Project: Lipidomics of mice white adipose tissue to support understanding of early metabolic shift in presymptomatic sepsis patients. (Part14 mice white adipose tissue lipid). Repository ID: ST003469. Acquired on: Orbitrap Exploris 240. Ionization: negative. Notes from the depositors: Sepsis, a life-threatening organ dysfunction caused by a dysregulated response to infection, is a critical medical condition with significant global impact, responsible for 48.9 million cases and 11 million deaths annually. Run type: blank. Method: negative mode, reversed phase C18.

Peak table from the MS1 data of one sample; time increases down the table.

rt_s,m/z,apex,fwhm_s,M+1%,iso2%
1283,233.915,5.2e4,13,-,-
1283,429.877,5.0e4,5,-,-
1283,213.873,4.8e4,17,-,-
1283,332.796,4.6e4,3,-,-
1283,612.769,3.8e4,7,-,-
1283,452.844,3.8e4,17,-,-
1283,634.762,3.7e4,14,-,-
1283,322.767,3.6e4,4,-,-
1283,342.007,3.4e4,12,-,-
1283,281.950,3.0e4,13,-,-
1283,462.117,2.6e4,5,-,-
1283,385.892,2.5e4,16,-,-
1284,660.764,3.4e4,11,-,-
1284,521.991,3.2e4,34,-,-
1284,400.783,3.0e4,19,-,-
1285,758.768,4.1e4,15,-,-
1285,571.850,3.8e4,27,-,-
1285,858.709,3.2e4,11,-,-
1285,820.738,3.1e4,10,-,-
1286,746.797,3.6e4,24,-,-
1286,752.751,2.8e4,13,-,-
1286,650.791,2.4e4,5,-,-
1286,278.828,2.4e4,4,-,-
1286,328.966,2.3e4,15,-,-
1287,323.900,2.9e4,7,-,-
1287,248.960,2.3e4,7,-,-
1288,577.085,2.8e4,14,-,-
1288,294.894,2.6e4,18,-,-
1288,280.905,2.6e4,21,-,-
1288,910.719,2.4e4,5,-,-
1288,722.734,3.5e4,34,-,-
1288,419.896,2.7e4,39,-,-
1288,888.724,2.4e4,11,-,-
1288,738.770,2.3e4,5,-,-
1289,780.704,2.5e4,9,-,-
1289,275.824,2.4e4,7,-,-
1290,696.735,2.5e4,4,-,-
1290,580.802,3.3e4,28,-,-
1290,207.919,2.3e4,10,-,-
1291,612.770,2.5e4,5,-,-
